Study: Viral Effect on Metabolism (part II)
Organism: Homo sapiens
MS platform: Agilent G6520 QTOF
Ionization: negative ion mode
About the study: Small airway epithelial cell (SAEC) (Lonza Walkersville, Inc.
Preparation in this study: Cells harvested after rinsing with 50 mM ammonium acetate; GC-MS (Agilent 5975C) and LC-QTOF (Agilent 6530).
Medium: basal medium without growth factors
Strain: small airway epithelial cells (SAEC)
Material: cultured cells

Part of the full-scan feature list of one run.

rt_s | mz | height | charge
1500 | 248.987 | 1.5e3 | -
1500 | 473.303 | 1.5e3 | -
1500 | 432.285 | 1.4e3 | -
1500 | 256.251 | 1.3e3 | -
1500 | 391.268 | 1.2e3 | -
1501 | 338.913 | 3.0e3 | -
1501 | 370.887 | 2.6e3 | -
1501 | 192.915 | 2.4e3 | -
1501 | 134.981 | 1.5e3 | -
1501 | 202.066 | 1.4e3 | -
1501 | 312.915 | 1.2e3 | -
1502 | 176.942 | 2.4e3 | -
1502 | 274.896 | 2.4e3 | -
1502 | 414.893 | 2.2e3 | -
1502 | 412.842 | 2.0e3 | -
1502 | 609.382 | 1.5e3 | -
1502 | 476.862 | 1.5e3 | -
1502 | 306.093 | 1.5e3 | -
1502 | 157.133 | 1.3e3 | -
1502 | 535.836 | 1.1e3 | -
1505 | 1062.017 | 2.0e3 | -
1505 | 325.019 | 1.5e3 | -
1505 | 318.147 | 1.2e3 | -
1506 | 459.312 | 2.0e3 | -
1506 | 312.900 | 1.3e3 | -
1506 | 176.976 | 1.1e3 | -
1507 | 518.847 | 1.3e3 | -
1507 | 198.954 | 1.3e3 | -
1508 | 263.038 | 1.4e3 | -
1508 | 119.136 | 1.2e3 | -
1509 | 395.867 | 1.9e3 | -
1510 | 398.863 | 1.9e3 | -
1510 | 114.926 | 1.8e3 | -
1510 | 255.024 | 1.6e3 | -
1510 | 473.277 | 1.4e3 | -
1511 | 176.979 | 1.3e3 | -
1511 | 276.222 | 1.3e3 | -
1511 | 307.015 | 1.1e3 | -
1512 | 191.020 | 1.1e3 | -
1513 | 423.274 | 1.2e3 | -
1513 | 418.251 | 1.0e3 | -
1515 | 94.981 | 1.1e3 | -
1516 | 259.921 | 2.2e3 | -
1517 | 339.030 | 1.2e3 | -
1517 | 304.171 | 1.2e3 | -
1518 | 167.025 | 1.1e3 | -
1519 | 440.871 | 2.2e3 | -
1519 | 534.807 | 1.9e3 | -
1519 | 254.907 | 1.5e3 | -
1519 | 578.814 | 1.1e3 | -
1520 | 288.911 | 2.1e3 | -
1521 | 380.903 | 1.5e3 | -
1521 | 448.986 | 1.2e3 | -
1522 | 176.930 | 2.3e3 | -
1522 | 270.882 | 1.9e3 | -
1522 | 270.932 | 1.2e3 | -
1522 | 439.875 | 1.1e3 | -
1523 | 216.918 | 1.1e3 | -
1524 | 122.968 | 1.6e3 | -
1525 | 132.997 | 1.6e3 | -
1525 | 254.956 | 1.0e3 | -
1526 | 518.851 | 1.3e3 | -
1526 | 270.936 | 1.3e3 | -
1527 | 352.857 | 3.0e3 | -
1527 | 456.831 | 1.7e3 | -
1527 | 306.076 | 1.7e3 | -
1528 | 461.292 | 1.4e3 | -
1528 | 286.048 | 1.4e3 | -
1528 | 116.998 | 1.2e3 | -
1528 | 297.029 | 1.2e3 | -
1528 | 197.031 | 1.1e3 | -
1529 | 608.383 | 1.0e3 | -
1530 | 121.129 | 1.3e3 | -
1530 | 448.265 | 1.2e3 | -
1530 | 473.845 | 1.2e3 | -
1531 | 434.970 | 1.9e3 | 1
1533 | 364.889 | 1.4e3 | -
1533 | 171.139 | 1.3e3 | -
1533 | 198.954 | 1.2e3 | -
1535 | 358.880 | 1.7e3 | -
1535 | 473.281 | 1.6e3 | -
1535 | 254.022 | 1.4e3 | -
1536 | 263.039 | 1.4e3 | -
1537 | 391.248 | 1.2e3 | -
1539 | 192.903 | 2.5e3 | -
1539 | 276.222 | 1.3e3 | -
1539 | 225.075 | 1.0e3 | -
1540 | 370.867 | 3.0e3 | -
1541 | 414.873 | 2.3e3 | -
1542 | 98.952 | 1.9e3 | -
1543 | 430.834 | 1.4e3 | -
1543 | 195.034 | 1.3e3 | -
1543 | 196.931 | 1.1e3 | -
1544 | 304.168 | 1.3e3 | -
1545 | 134.973 | 1.9e3 | -
1545 | 311.902 | 1.6e3 | -
1547 | 122.967 | 1.3e3 | -
1551 | 312.901 | 1.5e3 | -
1551 | 255.024 | 1.5e3 | -
1551 | 390.963 | 1.3e3 | -
1552 | 132.937 | 2.6e3 | -
1552 | 214.912 | 2.4e3 | -
1552 | 196.904 | 1.6e3 | -
1553 | 214.914 | 2.8e3 | -
1555 | 271.078 | 1.5e3 | -
1555 | 215.035 | 1.2e3 | -
1555 | 337.232 | 1.1e3 | -
1555 | 270.936 | 1.1e3 | -
1556 | 397.864 | 2.6e3 | -
1557 | 257.925 | 2.7e3 | -
1558 | 354.855 | 1.2e3 | -
1558 | 390.966 | 1.1e3 | -
1559 | 412.824 | 1.9e3 | -
1559 | 176.977 | 1.3e3 | -
1560 | 293.891 | 2.8e3 | -
1561 | 294.890 | 2.7e3 | -
1563 | 286.047 | 1.3e3 | -
1563 | 312.902 | 1.2e3 | -
1563 | 253.217 | 1.1e3 | -
1564 | 380.900 | 1.4e3 | 1
1564 | 255.021 | 1.3e3 | -
1566 | 380.904 | 1.4e3 | -
1567 | 371.868 | 1.1e3 | -
1568 | 249.027 | 2.7e3 | -
1568 | 171.139 | 1.3e3 | -
1571 | 356.994 | 2.6e3 | 1
1572 | 254.956 | 1.1e3 | -
1572 | 463.289 | 1.1e3 | -
1572 | 417.267 | 1.1e3 | -
1574 | 248.972 | 1.7e3 | -
1574 | 599.380 | 1.2e3 | -
1574 | 307.018 | 1.2e3 | -
1575 | 196.906 | 1.7e3 | -
1576 | 210.922 | 3.1e3 | -
1576 | 881.024 | 1.3e3 | -
1577 | 254.906 | 1.9e3 | -
1577 | 312.900 | 1.6e3 | -
1578 | 288.910 | 2.1e3 | -
1578 | 195.033 | 1.2e3 | -
1579 | 274.881 | 2.8e3 | 1
1579 | 271.079 | 1.7e3 | -
1579 | 260.919 | 1.6e3 | -
1579 | 354.855 | 1.2e3 | -
1579 | 176.980 | 1.0e3 | -
1580 | 112.985 | 1.0e3 | -
1581 | 473.276 | 1.7e3 | -
1581 | 327.013 | 1.1e3 | -
1581 | 234.049 | 1.1e3 | -
1582 | 178.982 | 1.2e3 | -
1583 | 176.933 | 2.3e3 | -
1584 | 345.013 | 2.5e3 | -
1585 | 254.904 | 1.5e3 | -
1586 | 176.931 | 2.3e3 | -
1586 | 499.269 | 1.1e3 | -
1587 | 259.922 | 2.0e3 | -
1587 | 196.909 | 1.6e3 | -
1587 | 112.986 | 1.1e3 | -
1587 | 389.018 | 1.1e3 | -
1588 | 207.200 | 1.2e3 | -
1589 | 318.888 | 1.6e3 | -
1590 | 168.964 | 1.7e3 | -
1590 | 195.033 | 1.4e3 | -
1590 | 254.907 | 1.4e3 | -
1591 | 137.937 | 2.5e3 | -
1592 | 196.904 | 1.7e3 | -
1592 | 783.441 | 1.2e3 | -
1593 | 365.237 | 1.3e3 | -
1594 | 781.471 | 1.6e3 | 1
1594 | 390.965 | 1.2e3 | -
1595 | 198.955 | 1.2e3 | -
1596 | 138.939 | 2.5e3 | -
1596 | 287.045 | 1.2e3 | -
1596 | 757.433 | 1.1e3 | -
1597 | 132.996 | 1.8e3 | -
1597 | 929.548 | 1.4e3 | 1
1598 | 345.083 | 1.0e3 | -
1599 | 286.099 | 1.3e3 | -
1599 | 436.276 | 1.2e3 | -
1600 | 286.049 | 2.4e3 | -
1600 | 225.077 | 1.2e3 | -
1601 | 490.305 | 1.4e3 | -
1601 | 297.202 | 1.3e3 | -
1601 | 317.229 | 1.0e3 | -
1602 | 783.442 | 1.2e3 | -
1602 | 272.032 | 1.2e3 | -
1604 | 756.458 | 1.4e3 | -
1604 | 492.326 | 1.3e3 | -
1605 | 180.994 | 1.6e3 | -
1606 | 337.233 | 1.2e3 | -
1606 | 472.258 | 1.0e3 | -
1607 | 418.252 | 1.8e3 | -
1607 | 232.179 | 1.8e3 | -
1607 | 517.281 | 1.5e3 | -
1607 | 617.358 | 1.4e3 | -
1607 | 359.203 | 1.2e3 | -
1607 | 321.199 | 1.2e3 | -
1608 | 490.309 | 2.2e3 | -
1608 | 773.467 | 1.6e3 | 1
1608 | 584.335 | 1.6e3 | -
1608 | 313.240 | 1.2e3 | -
